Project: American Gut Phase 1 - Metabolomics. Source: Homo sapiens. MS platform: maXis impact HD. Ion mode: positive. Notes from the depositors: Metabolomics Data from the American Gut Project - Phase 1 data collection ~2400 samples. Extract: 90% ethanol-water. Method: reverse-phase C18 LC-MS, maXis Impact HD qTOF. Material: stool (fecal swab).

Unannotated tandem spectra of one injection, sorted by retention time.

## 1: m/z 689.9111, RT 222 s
* 689.909;100
* 133.087;45
* 89.060;31
* 687.430;28
* 681.399;21
* 687.935;15
* 678.926;13
* 681.907;12
* 177.114;10
* 265.161;9
* 144.078;9
* 679.924;8
* 124.083;8
* 254.142;8
* 134.091;6
* 221.141;6
* 685.446;6
* 682.387;6

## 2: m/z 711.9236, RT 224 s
* 711.926;100
* 133.085;60
* 89.060;42
* 709.444;39
* 703.410;29
* 177.112;23
* 166.090;19
* 700.939;16
* 709.953;16
* 210.121;13
* 298.172;10
* 701.430;9
* 448.482;9
* 703.903;8
* 221.134;8
* 87.046;7
* 651.097;7
* 704.419;7

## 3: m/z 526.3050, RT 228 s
* 133.087;100
* 89.060;96
* 177.110;54
* 144.078;33
* 232.130;30
* 166.091;22
* 188.103;22
* 210.118;21
* 155.100;20
* 520.972;19
* 520.630;14
* 233.073;14
* 87.043;13
* 518.619;12
* 113.059;12
* 519.324;12
* 80.055;11
* 309.837;11

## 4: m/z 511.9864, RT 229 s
* 133.087;100
* 89.060;69
* 124.082;51
* 177.112;39
* 221.138;24
* 144.078;23
* 87.046;23
* 166.089;21
* 102.068;20
* 155.099;19
* 188.103;13
* 164.106;12
* 215.129;12
* 178.115;11
* 103.042;9
* 146.095;8
* 199.128;8
* 473.314;8

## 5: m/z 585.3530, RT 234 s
* 133.087;100
* 89.061;75
* 177.113;55
* 221.140;35
* 188.104;31
* 215.128;30
* 155.100;29
* 144.078;27
* 87.045;25
* 146.093;22
* 102.069;21
* 199.126;18
* 210.119;16
* 265.168;15
* 124.082;15
* 166.093;13
* 134.092;12
* 131.074;12

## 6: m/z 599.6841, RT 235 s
* 133.086;100
* 89.060;55
* 177.110;52
* 102.068;24
* 144.078;23
* 124.080;20
* 215.127;17
* 199.127;17
* 210.123;16
* 166.089;15
* 155.100;13
* 232.129;12
* 87.046;11
* 265.159;11
* 188.103;10
* 294.828;9
* 254.147;8
* 309.193;8

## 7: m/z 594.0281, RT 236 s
* 133.086;100
* 89.060;76
* 177.114;75
* 199.126;45
* 155.101;39
* 102.068;33
* 221.138;29
* 87.045;27
* 124.081;26
* 146.093;26
* 168.109;20
* 166.092;16
* 265.165;15
* 188.104;12
* 210.119;11
* 592.329;11
* 591.317;10
* 201.117;9

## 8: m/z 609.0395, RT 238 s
* 133.087;100
* 89.061;93
* 221.139;75
* 177.113;60
* 102.069;44
* 155.101;26
* 103.037;22
* 199.129;20
* 124.081;19
* 188.102;18
* 117.090;17
* 144.079;17
* 243.158;15
* 287.172;15
* 305.151;14
* 169.118;14
* 189.105;12
* 357.966;12

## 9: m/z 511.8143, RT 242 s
* 133.087;100
* 89.061;80
* 124.081;69
* 146.095;51
* 177.112;39
* 155.099;25
* 221.140;24
* 87.046;20
* 111.073;12
* 168.106;11
* 199.123;11
* 179.098;11
* 166.089;10
* 265.156;10
* 102.067;10
* 212.131;9
* 134.090;9
* 141.093;9

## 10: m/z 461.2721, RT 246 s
* 461.273;100
* 389.254;44
* 133.085;24
* 390.254;10
* 235.109;8
* 382.130;8
* 252.128;8
* 347.224;8
* 174.113;7
* 176.993;7
* 178.080;7
* 225.090;7
* 397.245;7
* 317.178;7
* 103.046;7
* 401.221;7
* 427.226;7
* 166.121;7

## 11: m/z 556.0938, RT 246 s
* 133.087;100
* 89.059;81
* 177.113;42
* 80.056;35
* 146.095;34
* 155.100;29
* 87.046;26
* 229.145;26
* 210.120;19
* 327.214;16
* 554.261;16
* 188.102;14
* 168.111;14
* 258.122;14
* 243.148;13
* 380.711;11
* 102.068;10
* 115.074;10

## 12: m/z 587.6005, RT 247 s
* 133.087;100
* 89.060;47
* 199.133;40
* 177.113;39
* 221.139;37
* 124.082;27
* 210.121;21
* 168.108;18
* 190.124;16
* 80.054;14
* 144.078;14
* 235.789;14
* 296.151;14
* 155.101;13
* 527.195;12
* 309.198;12
* 298.161;11
* 541.273;11

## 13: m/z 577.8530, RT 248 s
* 133.085;100
* 89.061;76
* 177.115;41
* 87.045;30
* 199.124;28
* 221.137;26
* 155.098;25
* 179.103;23
* 178.115;17
* 166.073;17
* 381.187;16
* 470.466;16
* 80.055;15
* 175.094;15
* 146.099;14
* 173.084;14
* 277.098;13
* 473.768;13

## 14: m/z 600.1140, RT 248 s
* 133.087;100
* 89.061;69
* 177.115;69
* 124.084;56
* 117.092;23
* 221.140;21
* 87.045;16
* 276.155;16
* 265.162;14
* 199.123;14
* 102.068;13
* 217.121;12
* 232.130;12
* 80.056;11
* 175.096;11
* 229.141;11
* 221.115;9
* 594.832;9

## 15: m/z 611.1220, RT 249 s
* 133.087;100
* 89.061;88
* 177.114;67
* 124.082;53
* 102.068;49
* 221.139;33
* 199.132;30
* 265.164;27
* 87.045;25
* 608.343;23
* 146.098;21
* 166.089;20
* 80.055;17
* 609.028;14
* 609.336;13
* 277.995;11
* 545.891;11
* 154.090;10

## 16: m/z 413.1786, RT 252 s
* 413.179;100
* 411.182;7
* 109.062;7
* 292.331;6
* 99.081;5
* 228.039;5
* 224.114;5
* 379.159;5
* 148.109;5
* 241.207;5
* 339.169;5
* 162.098;4
* 366.076;4
* 159.013;4
* 361.212;4
* 411.293;4
* 201.144;4
* 200.913;4

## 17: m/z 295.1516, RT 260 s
* 295.153;100
* 235.135;15
* 107.087;7
* 153.125;7
* 95.085;6
* 161.138;5
* 167.968;5
* 282.137;5
* 154.937;4
* 177.129;4
* 83.011;4
* 168.034;3
* 175.106;3
* 235.100;3
* 293.205;3
* 292.875;3
* 154.131;3
* 135.115;3

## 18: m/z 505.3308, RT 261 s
* 505.338;100
* 133.097;13
* 381.695;12
* 324.177;12
* 274.154;11
* 292.994;9
* 105.068;9
* 503.741;9
* 131.084;8
* 467.775;8
* 210.120;7
* 253.185;7
* 273.184;7
* 371.219;7
* 420.987;7
* 438.976;7
* 191.085;7
* 167.128;7

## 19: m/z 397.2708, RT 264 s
* 397.274;100
* 395.175;15
* 113.965;10
* 166.163;7
* 166.187;7
* 186.039;7
* 191.186;7
* 284.082;7
* 395.220;7
* 212.911;7
* 221.113;6
* 229.167;6
* 227.082;6
* 268.953;6
* 356.199;5
* 358.282;5
* 287.199;4
* 209.087;4

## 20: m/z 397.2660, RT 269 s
* 397.268;100
* 395.218;12
* 93.070;8
* 276.052;8
* 334.212;8
* 379.304;8
* 304.105;8
* 145.099;7
* 153.051;7
* 199.117;7
* 356.989;7
* 246.856;7
* 117.068;6
* 119.083;6
* 155.087;6
* 171.134;6
* 203.178;6
* 395.281;6

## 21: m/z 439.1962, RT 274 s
* 439.196;100
* 379.175;19
* 237.158;9
* 259.128;8
* 319.155;8
* 177.128;6
* 387.254;6
* 178.133;6
* 199.093;6
* 119.094;5
* 173.084;5
* 437.260;5
* 355.111;5
* 201.144;5
* 89.061;4
* 133.100;4
* 187.029;4
* 93.065;4

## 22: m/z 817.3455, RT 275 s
* 817.346;100
* 813.409;4
* 721.157;3
* 755.109;3
* 119.085;3
* 813.294;3
* 693.029;3
* 768.777;3
* 532.303;3
* 211.069;3
* 375.692;3
* 799.340;3
* 814.393;2
* 121.099;2
* 695.390;2
* 754.356;2
* 773.021;2
* 264.016;2

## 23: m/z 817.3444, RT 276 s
* 817.344;100
* 653.102;5
* 439.211;4
* 107.970;4
* 494.306;3
* 575.198;3
* 492.693;3
* 602.077;3
* 754.282;3
* 192.152;3
* 663.053;3
* 149.097;3
* 323.244;3
* 632.993;3
* 760.035;3
* 172.119;3
* 294.149;3
* 357.283;3

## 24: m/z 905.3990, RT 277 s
* 905.398;100
* 381.184;4
* 173.084;4
* 745.416;3
* 243.169;3
* 784.950;3
* 460.334;3
* 373.084;3
* 571.011;3
* 150.082;2
* 585.185;2
* 859.883;2
* 897.421;2
* 443.216;2
* 787.452;2
* 161.132;2
* 466.079;2
* 650.315;2

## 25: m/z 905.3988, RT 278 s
* 905.400;100
* 902.398;2
* 261.134;2
* 689.290;2
* 437.217;2
* 624.882;2
* 473.198;2
* 537.273;2
* 137.098;2
* 249.062;2
* 174.088;2
* 848.447;2
* 761.016;1
* 642.066;1
* 172.128;1
* 303.161;1
* 317.072;1
* 543.227;1

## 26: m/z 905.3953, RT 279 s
* 905.397;100
* 823.987;4
* 631.360;4
* 842.135;3
* 901.431;3
* 623.323;3
* 902.098;3
* 597.195;3
* 397.078;3
* 439.275;3
* 87.048;3
* 738.000;3
* 865.493;3
* 534.797;2
* 709.922;2
* 275.152;2
* 715.901;2
* 850.893;2

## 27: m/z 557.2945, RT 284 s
* 557.295;100
* 117.090;26
* 233.175;22
* 131.069;16
* 413.930;16
* 555.276;15
* 207.153;14
* 217.120;12
* 121.104;12
* 235.121;12
* 554.637;12
* 298.181;12
* 136.919;11
* 284.003;11
* 320.096;11
* 497.275;11
* 227.090;10
* 541.388;10

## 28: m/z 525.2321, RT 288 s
* 525.234;100
* 145.103;18
* 121.104;14
* 405.205;13
* 446.651;13
* 185.131;12
* 297.824;11
* 463.208;11
* 226.124;10
* 263.109;10
* 292.115;10
* 184.040;9
* 332.171;9
* 202.138;9
* 348.183;9
* 146.102;8
* 158.112;8
* 465.235;8

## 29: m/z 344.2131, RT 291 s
* 344.213;100
* 184.076;39
* 251.167;36
* 285.988;36
* 82.077;35
* 281.134;31
* 240.230;30
* 92.058;28
* 272.094;27
* 81.047;26
* 273.137;24
* 243.123;23
* 297.138;23
* 139.101;22
* 309.177;22
* 145.103;21
* 297.207;21
* 325.257;21

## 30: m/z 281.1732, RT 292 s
* 281.176;100
* 153.086;12
* 153.006;11
* 242.114;10
* 223.091;8
* 133.970;7
* 124.124;7
* 140.143;6
* 233.072;6
* 155.974;5
* 149.133;4
* 203.142;4
* 263.148;4

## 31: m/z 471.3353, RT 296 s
* 171.138;100
* 453.307;17
* 172.143;10
* 469.203;8
* 454.303;5
* 409.184;5
* 133.087;4
* 469.237;3
* 177.110;3
* 304.222;3
* 471.335;3
* 89.062;3
* 303.221;2
* 166.090;2
* 468.240;2
* 350.213;2
* 145.054;2
* 426.184;2

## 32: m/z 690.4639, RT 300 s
* 171.138;100
* 690.470;79
* 133.087;19
* 673.440;9
* 172.139;8
* 674.433;8
* 177.112;5
* 127.116;5
* 343.130;5
* 613.351;4
* 661.351;4
* 89.060;4
* 378.168;4
* 173.138;4
* 87.044;4
* 121.104;3
* 191.090;3
* 257.828;3

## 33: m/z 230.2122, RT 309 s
* 230.213;100
* 202.216;26
* 212.200;19
* 184.209;13
* 203.217;9
* 193.132;7
* 137.134;7
* 169.116;6
* 213.199;5

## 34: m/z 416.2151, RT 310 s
* 119.087;100
* 135.081;23
* 120.088;12
* 136.082;5
* 107.088;4
* 221.152;3
* 117.074;3
* 129.057;3
* 108.091;3
* 355.127;2

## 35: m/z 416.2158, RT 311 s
* 119.086;100
* 135.080;23
* 120.089;12
* 147.066;5
* 107.086;4
* 91.055;4
* 136.084;2
* 391.145;2
* 129.054;2

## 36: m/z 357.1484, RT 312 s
* 357.148;100
* 355.252;9
* 155.116;8
* 176.050;8
* 153.090;8
* 109.896;7
* 355.199;7
* 159.013;7
* 283.183;6
* 316.187;6
* 119.085;6
* 315.192;6
* 212.149;5
* 289.212;5
* 161.005;5
* 314.153;5
* 283.205;5
* 323.174;5

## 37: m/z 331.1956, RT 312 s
* 149.134;100
* 107.085;30
* 329.201;18
* 219.985;16
* 270.182;7
* 303.216;7
* 293.236;7
* 221.023;6
* 329.160;6
* 93.068;5
* 150.134;5
* 242.887;5
* 277.223;5

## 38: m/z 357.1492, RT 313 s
* 357.144;100
* 314.189;12
* 159.024;12
* 355.246;12
* 118.036;11
* 223.168;11
* 91.057;10
* 169.099;10
* 269.077;10
* 287.126;10
* 153.125;9
* 129.069;9
* 355.213;9
* 107.020;8
* 163.118;8
* 185.129;8
* 337.248;7
* 260.225;7

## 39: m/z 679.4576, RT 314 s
* 679.458;100
* 381.274;9
* 677.276;9
* 133.089;8
* 221.136;7
* 676.346;6
* 411.193;6
* 619.391;6
* 369.142;6
* 309.168;6
* 177.113;5
* 107.090;5
* 437.233;5
* 677.043;5
* 274.131;5
* 544.868;5
* 676.023;5
* 199.170;4

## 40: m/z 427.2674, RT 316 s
* 285.243;100
* 254.248;17
* 286.250;12
* 408.255;10
* 216.060;10
* 198.052;9
* 425.215;8
* 305.210;8
* 366.229;7
* 185.026;7
* 329.143;6
* 217.025;6
* 255.234;6
* 152.964;6
* 155.014;6
* 182.105;6
* 201.088;6
* 264.112;6

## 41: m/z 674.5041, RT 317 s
* 131.070;100
* 674.513;73
* 359.156;64
* 117.093;29
* 103.080;28
* 672.540;26
* 292.104;26
* 671.366;23
* 133.103;20
* 357.151;20
* 358.149;20
* 231.162;19
* 494.360;19
* 279.824;19
* 524.254;19
* 672.741;19
* 557.321;18
* 265.171;17

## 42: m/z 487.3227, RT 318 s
* 487.325;100
* 426.138;14
* 413.251;10
* 145.103;9
* 253.184;9
* 484.254;8
* 175.147;8
* 254.985;7
* 383.153;7
* 485.227;7
* 125.102;6
* 229.162;6
* 285.192;6
* 202.807;6
* 121.100;6
* 372.279;6
* 147.063;5
* 213.112;5

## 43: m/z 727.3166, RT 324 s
* 727.321;100
* 413.266;60
* 667.298;35
* 725.331;29
* 414.272;19
* 724.322;18
* 225.161;11
* 147.068;11
* 169.104;10
* 668.298;9
* 666.320;8
* 605.295;8
* 704.299;8
* 162.099;7
* 419.223;7
* 566.649;7
* 619.962;7
* 643.881;7

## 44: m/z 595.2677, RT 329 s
* 535.257;100
* 145.102;81
* 273.193;81
* 477.280;75
* 515.301;65
* 271.213;62
* 199.142;57
* 307.186;56
* 395.249;56
* 355.187;54
* 536.269;54
* 243.143;51
* 449.187;51
* 401.791;48
* 171.011;46
* 467.875;46
* 254.216;44
* 297.189;44

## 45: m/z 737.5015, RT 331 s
* 737.504;100
* 439.212;7
* 166.090;6
* 137.137;5
* 387.126;5
* 679.291;5
* 126.059;5
* 417.227;5
* 130.081;4
* 680.279;4
* 734.547;4
* 711.349;4
* 717.313;4
* 177.117;4
* 392.171;4
* 351.142;3
* 499.225;3
* 219.131;3

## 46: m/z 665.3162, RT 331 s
* 665.320;100
* 605.297;24
* 95.085;20
* 607.305;20
* 357.144;19
* 609.323;19
* 485.265;19
* 662.356;14
* 171.119;13
* 147.114;12
* 662.418;11
* 569.309;11
* 131.089;11
* 444.303;11
* 135.085;10
* 208.069;10
* 265.194;10
* 157.098;10

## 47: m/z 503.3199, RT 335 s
* 503.320;100
* 201.166;13
* 145.102;3
* 202.168;3
* 501.274;2
* 199.169;2
* 219.173;2
* 159.116;2
* 131.087;1
* 261.185;1
* 132.091;1
* 417.140;1
* 247.168;1
* 115.056;1
* 200.174;1
* 422.139;1
* 483.340;1
* 117.068;1

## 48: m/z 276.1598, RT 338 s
* 276.162;100
* 202.124;20
* 260.127;20
* 203.130;14
* 261.133;12
* 247.120;8
* 174.093;7
* 130.091;7
* 147.063;6
* 257.233;6
* 154.940;5

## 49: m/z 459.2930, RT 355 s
* 459.293;100
* 433.199;16
* 397.175;6
* 401.283;6
* 201.165;6
* 187.127;4
* 267.012;4
* 428.167;4
* 434.193;4
* 359.117;3
* 451.897;3
* 277.216;3
* 340.242;3
* 358.179;3
* 127.114;3
* 203.177;3
* 225.103;3
* 269.938;3

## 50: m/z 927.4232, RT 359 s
* 925.442;100
* 927.425;100
* 867.407;27
* 865.413;24
* 807.385;23
* 826.572;17
* 687.324;16
* 745.387;16
* 747.340;15
* 808.412;15
* 133.086;12
* 211.154;12
* 505.303;12
* 169.100;11
* 867.451;11
* 129.071;11
* 414.908;11
* 925.548;11

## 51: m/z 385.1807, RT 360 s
* 385.176;100
* 133.064;19
* 184.208;11
* 200.052;10
* 241.198;8
* 92.060;8
* 257.134;8
* 304.068;8
* 108.090;7
* 122.083;7
* 213.161;6
* 340.183;6
* 383.301;6
* 95.085;6
* 251.199;5
* 307.189;5
* 360.231;5
* 99.115;5

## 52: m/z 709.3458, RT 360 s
* 709.341;100
* 133.086;14
* 649.313;14
* 705.904;13
* 133.100;11
* 589.304;11
* 529.270;11
* 650.321;11
* 89.060;11
* 469.259;10
* 707.422;10
* 590.304;8
* 409.230;8
* 485.289;7
* 606.999;7
* 254.135;7
* 707.355;7
* 706.393;7

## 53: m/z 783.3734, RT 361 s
* 783.384;100
* 781.402;76
* 601.338;33
* 721.363;23
* 780.390;21
* 723.373;18
* 199.150;15
* 543.304;13
* 133.085;12
* 423.238;12
* 541.302;12
* 89.059;11
* 483.261;11
* 603.284;10
* 145.103;9
* 440.303;9
* 544.291;8
* 724.365;8

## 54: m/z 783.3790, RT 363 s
* 783.377;100
* 781.398;94
* 543.289;19
* 721.374;14
* 724.371;14
* 723.353;13
* 177.105;12
* 159.117;11
* 601.333;11
* 722.370;11
* 483.303;11
* 663.351;10
* 780.383;10
* 661.374;9
* 780.529;8
* 185.137;8
* 541.317;8
* 423.239;8

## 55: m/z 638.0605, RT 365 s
* 638.058;100
* 133.085;81
* 89.060;78
* 210.118;31
* 221.137;28
* 121.066;25
* 177.113;24
* 635.334;22
* 636.411;21
* 331.170;20
* 635.909;20
* 636.107;20
* 291.232;20
* 265.169;17
* 188.101;17
* 634.916;16
* 254.141;15
* 588.359;15

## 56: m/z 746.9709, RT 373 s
* 227.201;100
* 746.972;41
* 89.060;24
* 133.087;22
* 177.113;15
* 228.203;13
* 744.498;11
* 744.997;11
* 291.231;8
* 221.139;6
* 247.206;6
* 87.045;6
* 121.064;5
* 729.504;5
* 407.204;4
* 131.073;4
* 736.480;3
* 738.461;3

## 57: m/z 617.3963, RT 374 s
* 227.201;100
* 614.446;33
* 228.204;21
* 89.060;19
* 133.086;17
* 615.451;14
* 614.896;13
* 615.395;13
* 177.112;11
* 597.422;9
* 291.234;7
* 221.140;6
* 247.207;6
* 87.045;6
* 121.065;5
* 265.163;5
* 199.128;4
* 419.225;4

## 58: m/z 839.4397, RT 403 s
* 839.445;100
* 837.463;36
* 779.417;25
* 539.334;22
* 780.419;18
* 599.359;11
* 719.415;11
* 659.380;10
* 720.403;7
* 660.386;7
* 777.442;6
* 837.401;6
* 89.057;5
* 169.100;5
* 657.396;5
* 716.425;5
* 597.371;4
* 191.108;4

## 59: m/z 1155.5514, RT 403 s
* 1155.558;100
* 975.491;26
* 1153.584;24
* 1096.549;21
* 1035.521;15
* 1036.506;14
* 915.468;13
* 1095.535;12
* 795.423;12
* 1151.613;12
* 913.494;12
* 171.120;11
* 1152.573;10
* 973.511;10
* 131.088;9
* 95.087;9
* 1033.554;8
* 133.087;8

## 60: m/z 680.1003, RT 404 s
* 678.439;100
* 177.113;94
* 559.321;83
* 619.352;83
* 133.088;81
* 677.406;72
* 89.059;70
* 674.417;65
* 439.290;55
* 677.468;53
* 678.118;52
* 383.291;50
* 677.342;44
* 633.181;42
* 188.106;41
* 148.121;39
* 561.340;37
* 499.296;36

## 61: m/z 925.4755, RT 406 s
* 925.485;100
* 923.499;35
* 865.447;11
* 923.086;8
* 805.441;8
* 867.459;8
* 625.375;7
* 921.477;7
* 565.344;7
* 685.391;6
* 683.417;6
* 745.425;5
* 743.437;5
* 563.370;5
* 922.495;5
* 686.393;4
* 803.465;4
* 143.086;4

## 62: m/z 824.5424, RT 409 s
* 824.547;100
* 256.233;4
* 247.203;3
* 87.045;3
* 523.302;3
* 133.101;3
* 156.074;3
* 657.375;3
* 121.105;2
* 703.403;2
* 181.090;2
* 764.385;2
* 691.681;2
* 352.704;2
* 821.586;2
* 251.173;2
* 609.375;2
* 583.381;2

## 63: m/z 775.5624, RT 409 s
* 255.232;100
* 256.237;24
* 775.560;19
* 89.060;8
* 133.085;6
* 757.530;5
* 773.398;3
* 772.553;2
* 229.160;2
* 221.139;2
* 147.070;2
* 117.092;2
* 773.453;2

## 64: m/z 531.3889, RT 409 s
* 531.387;100
* 529.336;24
* 133.085;8
* 527.334;5
* 415.271;4
* 147.116;4
* 445.335;4
* 236.128;3
* 115.074;3
* 119.089;3
* 188.102;3
* 529.254;3
* 117.093;3
* 171.099;3
* 454.168;3
* 226.252;3
* 280.170;3
* 505.832;2

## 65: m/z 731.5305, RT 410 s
* 255.233;100
* 731.532;14
* 133.087;12
* 256.235;9
* 89.061;7
* 713.503;7
* 714.499;4
* 491.343;4
* 671.404;3
* 371.293;3
* 177.116;3
* 549.380;2
* 611.381;2
* 121.101;2
* 159.110;2
* 265.163;2

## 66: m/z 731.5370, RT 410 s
* 255.233;100
* 256.237;22
* 731.531;19
* 89.060;12
* 133.086;9
* 713.508;6
* 507.276;5
* 311.276;4
* 299.266;3
* 257.238;3
* 672.406;3
* 611.378;2
* 729.531;2
* 612.383;2
* 103.039;2
* 671.391;2

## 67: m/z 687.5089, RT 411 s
* 255.233;100
* 687.509;19
* 256.237;18
* 669.479;9
* 89.060;8
* 133.087;8
* 463.252;4
* 177.114;3
* 684.392;3
* 670.487;2

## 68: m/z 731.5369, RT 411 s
* 255.233;100
* 731.538;19
* 256.234;19
* 133.088;11
* 713.511;9
* 491.331;9
* 177.117;9
* 89.060;8
* 671.403;6
* 431.315;5
* 371.297;4
* 311.273;4
* 729.487;4
* 131.080;4
* 552.363;4
* 551.358;4
* 507.272;4
* 729.770;4

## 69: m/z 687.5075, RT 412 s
* 255.233;100
* 687.513;17
* 256.236;16
* 669.481;13
* 133.088;8
* 670.473;7
* 463.255;5
* 89.061;3
* 161.132;2

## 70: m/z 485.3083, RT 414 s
* 485.308;100
* 231.089;3
* 133.086;3
* 177.112;3
* 427.305;3
* 245.235;3
* 300.206;2
* 255.227;2
* 95.084;2
* 165.095;2
* 189.168;2
* 239.048;2
* 360.213;2
* 120.079;2
* 337.203;2
* 436.238;2
* 482.323;2
* 483.395;2

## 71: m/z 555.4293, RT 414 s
* 255.232;100
* 256.235;16
* 537.399;13
* 555.429;7
* 538.404;5
* 553.334;4
* 133.087;4

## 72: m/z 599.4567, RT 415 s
* 255.232;100
* 256.236;12
* 581.423;11
* 599.450;9
* 582.424;5
* 133.087;3
* 257.238;3
* 276.060;3
* 89.060;2
* 372.235;2

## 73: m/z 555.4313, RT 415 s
* 255.232;100
* 256.234;19
* 537.396;14
* 553.342;6
* 538.406;6
* 555.426;6
* 133.085;6
* 89.061;5
* 433.291;2

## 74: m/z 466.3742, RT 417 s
* 255.234;100
* 256.236;25
* 449.342;18
* 225.040;5
* 407.272;5
* 293.209;4
* 255.199;4
* 450.352;3
* 209.119;3
* 101.061;3
* 239.141;3
* 367.183;3
* 283.039;3
* 247.127;2
* 227.030;2
* 464.801;2
* 89.058;2
* 138.125;2
